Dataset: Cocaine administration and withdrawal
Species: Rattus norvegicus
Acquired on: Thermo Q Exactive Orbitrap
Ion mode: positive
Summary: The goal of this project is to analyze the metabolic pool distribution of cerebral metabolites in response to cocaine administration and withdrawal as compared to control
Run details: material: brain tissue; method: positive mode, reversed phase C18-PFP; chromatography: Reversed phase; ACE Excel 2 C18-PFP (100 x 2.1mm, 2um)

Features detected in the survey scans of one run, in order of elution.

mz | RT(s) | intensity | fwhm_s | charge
213.0 | 245 | 1.6e5 | 2 | 1
621.5 | 245 | 1.3e5 | 3 | 1
840.9 | 246 | 1.6e5 | 2 | 1
846.5 | 246 | 1.4e5 | 4 | -
908.8 | 247 | 4.6e5 | 2 | -
435.1 | 247 | 1.4e5 | 2 | -
96.2 | 247 | 3.3e5 | 4 | -
643.6 | 247 | 1.7e5 | 2 | -
426.3 | 248 | 1.5e5 | 3 | 1
449.8 | 249 | 1.8e5 | 2 | -
665.6 | 249 | 1.4e5 | 3 | -
687.5 | 250 | 1.1e5 | 2 | -
464.4 | 250 | 1.7e5 | 2 | -
811.5 | 250 | 1.2e5 | 2 | -
479.2 | 252 | 1.7e5 | 2 | -
932.6 | 253 | 3.5e5 | 3 | 1
493.8 | 254 | 1.8e5 | 2 | -
508.5 | 255 | 2.4e5 | 2 | -
523.2 | 256 | 2.4e5 | 2 | 1
198.1 | 256 | 2.1e5 | 3 | -
537.9 | 258 | 2.2e5 | 2 | -
552.6 | 259 | 2.8e5 | 2 | -
567.3 | 260 | 2.1e5 | 2 | -
95.8 | 260 | 2.6e5 | 7 | -
581.9 | 261 | 1.6e5 | 2 | 1
596.6 | 262 | 1.6e5 | 2 | -
611.4 | 263 | 1.1e5 | 2 | -
625.9 | 264 | 1.0e5 | 2 | 1
95.5 | 267 | 1.4e5 | 11 | -
242.0 | 268 | 1.7e6 | 2 | 1
225.2 | 268 | 8.1e5 | 2 | -
247.2 | 268 | 1.2e5 | 2 | 1
256.8 | 269 | 2.0e5 | 3 | 1
256.0 | 269 | 1.9e5 | 3 | -
96.8 | 269 | 2.0e6 | 116 | -
226.1 | 269 | 9.2e5 | 2 | -
199.1 | 269 | 3.7e5 | 3 | 1
227.1 | 269 | 3.5e5 | 2 | 1
209.2 | 269 | 3.1e5 | 2 | -
208.2 | 269 | 1.3e5 | 3 | -
210.2 | 269 | 1.1e5 | 2 | -
95.9 | 273 | 3.4e5 | 3 | -
223.1 | 276 | 1.2e5 | 2 | -
890.5 | 278 | 1.6e5 | 3 | -
95.6 | 280 | 1.5e5 | 4 | -
256.0 | 281 | 3.2e5 | 2 | 1
239.2 | 281 | 1.6e5 | 2 | 1
158.2 | 283 | 5.2e5 | 2 | 1
888.8 | 284 | 1.1e5 | 3 | -
396.0 | 284 | 1.1e5 | 1 | -
930.4 | 285 | 2.4e5 | 3 | -
279.2 | 286 | 1.7e5 | 2 | 1
95.7 | 286 | 1.5e5 | 4 | -
981.7 | 289 | 1.7e5 | 6 | -
999.0 | 289 | 1.7e5 | 3 | -
934.5 | 289 | 1.6e5 | 4 | -
936.2 | 289 | 3.4e5 | 3 | -
946.4 | 289 | 2.6e5 | 2 | 1
942.4 | 289 | 2.1e5 | 2 | -
928.8 | 289 | 1.9e5 | 2 | 1
958.0 | 289 | 1.8e5 | 2 | -
959.7 | 289 | 1.4e5 | 2 | -
963.2 | 289 | 1.4e5 | 2 | -
970.8 | 289 | 1.4e5 | 3 | -
896.4 | 289 | 1.2e5 | 2 | -
950.8 | 289 | 1.0e5 | 2 | -
961.1 | 290 | 2.6e5 | 3 | -
953.4 | 290 | 2.3e5 | 3 | -
964.9 | 290 | 1.7e5 | 2 | 1
980.6 | 290 | 1.0e5 | 4 | -
96.1 | 290 | 3.0e5 | 3 | -
997.8 | 290 | 1.4e5 | 2 | -
927.5 | 290 | 1.4e5 | 4 | -
970.0 | 290 | 1.2e5 | 3 | -
225.3 | 291 | 3.5e5 | 2 | 1
995.5 | 291 | 1.3e5 | 4 | 1
827.1 | 291 | 1.3e5 | 3 | -
918.2 | 292 | 2.0e5 | 3 | -
803.4 | 292 | 1.7e5 | 4 | -
781.0 | 292 | 1.3e5 | 3 | -
937.0 | 292 | 1.3e5 | 2 | -
969.3 | 292 | 1.2e5 | 3 | -
878.7 | 292 | 1.4e5 | 5 | -
906.9 | 292 | 1.4e5 | 5 | 1
852.0 | 292 | 1.2e5 | 5 | -
186.2 | 292 | 1.1e5 | 3 | -
209.2 | 297 | 4.3e5 | 2 | 1
468.1 | 298 | 3.1e5 | 2 | 1
195.2 | 301 | 1.2e5 | 4 | -
306.2 | 303 | 5.1e6 | 2 | 1
311.3 | 303 | 5.7e5 | 2 | 1
96.0 | 303 | 2.0e5 | 4 | -
289.0 | 303 | 9.8e5 | 2 | 1
145.2 | 303 | 1.2e5 | 19 | 1
95.6 | 304 | 1.1e5 | 2 | -
540.2 | 305 | 2.7e5 | 2 | 1
341.8 | 306 | 2.8e5 | 2 | 1
164.9 | 306 | 1.6e5 | 25 | -
277.8 | 307 | 1.6e5 | 2 | -
246.1 | 307 | 1.5e5 | 3 | -
354.3 | 308 | 1.1e5 | 2 | 1
260.0 | 308 | 1.1e5 | 2 | -
324.4 | 308 | 1.6e6 | 2 | 1
323.5 | 308 | 3.0e5 | 2 | -
346.3 | 308 | 1.6e5 | 3 | -
332.0 | 310 | 2.8e5 | 3 | 1
337.3 | 310 | 1.7e5 | 2 | 1
102.2 | 310 | 4.2e5 | 10 | -
198.8 | 310 | 2.6e5 | 16 | -
612.3 | 310 | 1.1e5 | 2 | 1
87.1 | 311 | 4.5e5 | 26 | -
196.8 | 311 | 1.2e5 | 22 | -
378.2 | 314 | 1.3e7 | 2 | 1
361.1 | 314 | 3.3e6 | 2 | 1
383.4 | 314 | 1.6e6 | 2 | 1
360.5 | 314 | 5.4e5 | 2 | -
329.9 | 314 | 3.1e5 | 2 | 1
279.1 | 314 | 2.9e5 | 3 | 1
313.1 | 314 | 1.5e5 | 2 | -
335.3 | 314 | 1.3e5 | 3 | 1
289.1 | 314 | 1.0e5 | 3 | -
334.1 | 315 | 1.3e5 | 2 | -
301.3 | 315 | 1.1e5 | 4 | 1
101.2 | 316 | 1.0e5 | 25 | -
200.8 | 316 | 1.1e5 | 7 | -
290.1 | 319 | 1.5e5 | 3 | 1
206.2 | 319 | 1.2e5 | 3 | 1
533.5 | 321 | 1.5e5 | 4 | 1
493.2 | 321 | 1.3e5 | 3 | -
236.3 | 321 | 1.1e5 | 4 | -
542.5 | 321 | 1.1e5 | 2 | 1
535.2 | 321 | 1.0e5 | 2 | -
450.2 | 322 | 1.7e7 | 2 | 1
433.1 | 322 | 4.8e6 | 2 | 1
455.4 | 322 | 3.1e6 | 2 | 1
254.2 | 322 | 1.3e5 | 2 | -
236.5 | 322 | 1.1e5 | 2 | -
492.1 | 322 | 2.4e5 | 3 | -
244.2 | 322 | 1.1e5 | 2 | -
318.2 | 324 | 1.1e5 | 3 | -
714.3 | 325 | 1.7e5 | 2 | 1
502.3 | 326 | 1.1e5 | 3 | 1
394.2 | 327 | 3.5e5 | 2 | 1
399.4 | 327 | 1.5e5 | 2 | 1
478.3 | 327 | 1.2e5 | 2 | 1
520.4 | 327 | 1.1e5 | 2 | -
522.3 | 327 | 1.2e7 | 2 | 1
281.3 | 327 | 1.7e5 | 3 | -
605.6 | 327 | 1.3e5 | 2 | -
280.3 | 327 | 1.2e5 | 2 | -
282.1 | 327 | 1.1e5 | 2 | -
527.5 | 328 | 2.9e6 | 2 | 1
505.1 | 328 | 2.5e6 | 2 | 1
264.4 | 328 | 1.1e5 | 2 | -
564.1 | 328 | 1.8e5 | 3 | 1
272.4 | 328 | 1.2e5 | 2 | -
370.2 | 328 | 3.3e5 | 2 | 1
375.4 | 328 | 1.3e5 | 2 | -
450.3 | 329 | 1.5e5 | 5 | 1
346.2 | 330 | 2.2e5 | 2 | 1
642.4 | 330 | 1.1e5 | 3 | 1
332.1 | 331 | 1.2e5 | 3 | -
396.1 | 332 | 7.8e5 | 2 | 1
401.4 | 332 | 2.5e5 | 2 | 1
636.2 | 332 | 1.5e5 | 3 | 1
576.6 | 333 | 2.1e5 | 2 | -
502.4 | 333 | 1.1e5 | 2 | 1
308.5 | 333 | 1.1e5 | 2 | -
303.3 | 333 | 1.1e5 | 2 | -
594.3 | 333 | 9.9e6 | 2 | 1
599.5 | 333 | 2.7e6 | 2 | 1
577.2 | 333 | 1.4e6 | 2 | 1
320.2 | 333 | 2.9e5 | 2 | 1
480.3 | 333 | 2.7e5 | 2 | -
325.3 | 333 | 2.3e5 | 2 | 1
372.2 | 333 | 6.0e5 | 2 | 1
377.4 | 333 | 2.3e5 | 2 | -
296.2 | 334 | 1.7e5 | 2 | -
301.3 | 335 | 1.1e5 | 2 | 1
343.0 | 337 | 1.4e5 | 3 | -
563.4 | 337 | 1.1e5 | 3 | 1
351.3 | 337 | 1.8e5 | 2 | 1
346.2 | 337 | 1.3e5 | 3 | -
538.3 | 338 | 1.1e5 | 5 | 1
666.4 | 338 | 4.4e6 | 2 | 1
671.6 | 338 | 1.8e6 | 2 | 1
649.2 | 338 | 6.3e5 | 2 | 1
648.6 | 338 | 1.3e5 | 2 | -
353.4 | 338 | 2.4e5 | 2 | 1
322.2 | 339 | 3.2e5 | 2 | 1
327.3 | 339 | 2.9e5 | 3 | 1
348.1 | 339 | 2.8e5 | 2 | 1
305.3 | 339 | 1.4e5 | 3 | 1
374.1 | 341 | 1.4e6 | 2 | 1
379.3 | 341 | 8.0e5 | 2 | 1
357.2 | 341 | 2.3e5 | 2 | 1
337.3 | 341 | 1.8e5 | 4 | -
616.5 | 341 | 1.7e5 | 3 | 1
734.6 | 341 | 2.8e5 | 3 | -
331.4 | 341 | 1.0e5 | 2 | -
738.4 | 344 | 9.5e5 | 2 | 1
378.3 | 344 | 3.1e5 | 3 | -
743.7 | 344 | 1.8e5 | 3 | 1
300.2 | 345 | 1.4e5 | 2 | 1
161.0 | 349 | 1.9e5 | 23 | -
810.4 | 349 | 1.9e5 | 3 | 1
414.4 | 349 | 1.1e5 | 3 | -
668.1 | 349 | 1.0e5 | 12 | -
369.3 | 350 | 1.2e5 | 5 | -
167.1 | 350 | 1.1e5 | 19 | -
608.4 | 351 | 1.4e5 | 25 | -
621.2 | 351 | 1.2e5 | 3 | 1
381.4 | 351 | 5.9e5 | 2 | 1
370.9 | 351 | 2.4e5 | 3 | 1
391.1 | 351 | 2.2e5 | 3 | 1
413.4 | 351 | 1.5e5 | 3 | -
376.1 | 352 | 9.8e5 | 2 | 1
359.2 | 352 | 2.4e5 | 2 | 1
388.1 | 352 | 2.2e5 | 3 | 1
740.0 | 352 | 1.7e5 | 3 | 1
738.1 | 352 | 1.4e5 | 2 | -
612.2 | 352 | 1.3e5 | 4 | 1
393.4 | 352 | 1.1e5 | 3 | 1
802.3 | 356 | 1.3e5 | 3 | -
811.0 | 356 | 9.9e6 | 2 | 1
804.9 | 356 | 6.9e6 | 4 | -
411.5 | 356 | 1.2e6 | 3 | -
417.4 | 356 | 6.9e5 | 4 | 1
495.7 | 356 | 1.6e5 | 3 | 1
412.8 | 356 | 1.5e5 | 3 | 1
611.7 | 356 | 1.1e5 | 3 | -
453.4 | 356 | 1.0e5 | 3 | -
801.7 | 356 | 1.0e5 | 2 | -
395.2 | 357 | 8.8e6 | 3 | 1
810.1 | 357 | 1.6e6 | 3 | -
807.9 | 357 | 9.7e5 | 2 | 1
620.4 | 357 | 4.1e5 | 3 | -
454.1 | 357 | 3.4e5 | 4 | 1
621.7 | 357 | 3.1e5 | 3 | -
410.4 | 357 | 2.4e5 | 3 | -
728.3 | 357 | 1.3e5 | 2 | -
826.7 | 357 | 1.2e5 | 2 | 1
265.0 | 357 | 1.2e5 | 3 | 1
603.4 | 357 | 1.1e5 | 3 | -
619.4 | 357 | 1.7e5 | 3 | -
438.9 | 358 | 1.6e5 | 3 | 1
198.3 | 361 | 1.1e5 | 7 | -
172.9 | 362 | 1.2e6 | 4 | -
174.9 | 362 | 6.6e5 | 4 | 1
330.7 | 362 | 5.8e5 | 4 | 1
208.7 | 362 | 4.5e5 | 4 | 1
177.0 | 362 | 4.5e5 | 4 | -
206.1 | 362 | 2.7e5 | 3 | -
204.1 | 362 | 2.5e5 | 2 | -
332.7 | 362 | 2.2e5 | 4 | 1
328.1 | 362 | 1.8e5 | 4 | -
274.3 | 362 | 1.4e5 | 4 | -
314.6 | 362 | 1.0e5 | 2 | 1
204.7 | 362 | 1.2e6 | 4 | -
206.7 | 362 | 6.7e5 | 5 | -
328.7 | 362 | 5.5e5 | 4 | 1
326.7 | 362 | 5.2e5 | 4 | -
282.7 | 362 | 3.3e5 | 6 | 1
161.0 | 362 | 3.0e5 | 2 | -
288.6 | 362 | 2.3e5 | 4 | -
200.9 | 362 | 2.0e5 | 16 | -
256.8 | 362 | 2.0e5 | 4 | 1
207.9 | 362 | 1.8e5 | 5 | -
268.7 | 362 | 1.7e5 | 16 | -
198.8 | 362 | 5.0e5 | 18 | 1
638.2 | 365 | 3.6e5 | 7 | 1
410.9 | 365 | 1.7e5 | 4 | -
818.4 | 366 | 1.3e5 | 16 | -
338.4 | 368 | 1.0e5 | 3 | 1
102.2 | 369 | 4.7e5 | 24 | -
282.1 | 369 | 1.2e5 | 6 | -
101.2 | 369 | 1.1e5 | 17 | -
608.3 | 370 | 1.6e5 | 16 | -
155.1 | 374 | 1.4e5 | 9 | -
186.8 | 374 | 4.3e5 | 7 | -
212.6 | 375 | 2.1e5 | 8 | -
167.0 | 375 | 1.1e5 | 14 | -
180.3 | 375 | 2.1e5 | 12 | -
206.7 | 375 | 2.0e5 | 2 | -
153.1 | 375 | 2.0e5 | 4 | -
139.1 | 376 | 3.2e5 | 5 | -
181.0 | 376 | 5.7e5 | 8 | -
172.1 | 376 | 1.2e5 | 4 | -
125.2 | 376 | 2.0e5 | 8 | -
198.1 | 376 | 1.5e5 | 9 | -
182.0 | 377 | 4.0e5 | 5 | -
96.1 | 377 | 2.6e5 | 5 | -
194.0 | 378 | 1.4e5 | 14 | -
195.2 | 379 | 3.0e5 | 3 | -
96.9 | 379 | 1.2e6 | 12 | 1
195.8 | 379 | 2.1e6 | 11 | 1
195.2 | 382 | 2.9e5 | 9 | -
164.2 | 383 | 1.5e5 | 23 | -
165.0 | 386 | 2.8e5 | 23 | -
209.8 | 395 | 2.1e5 | 33 | -
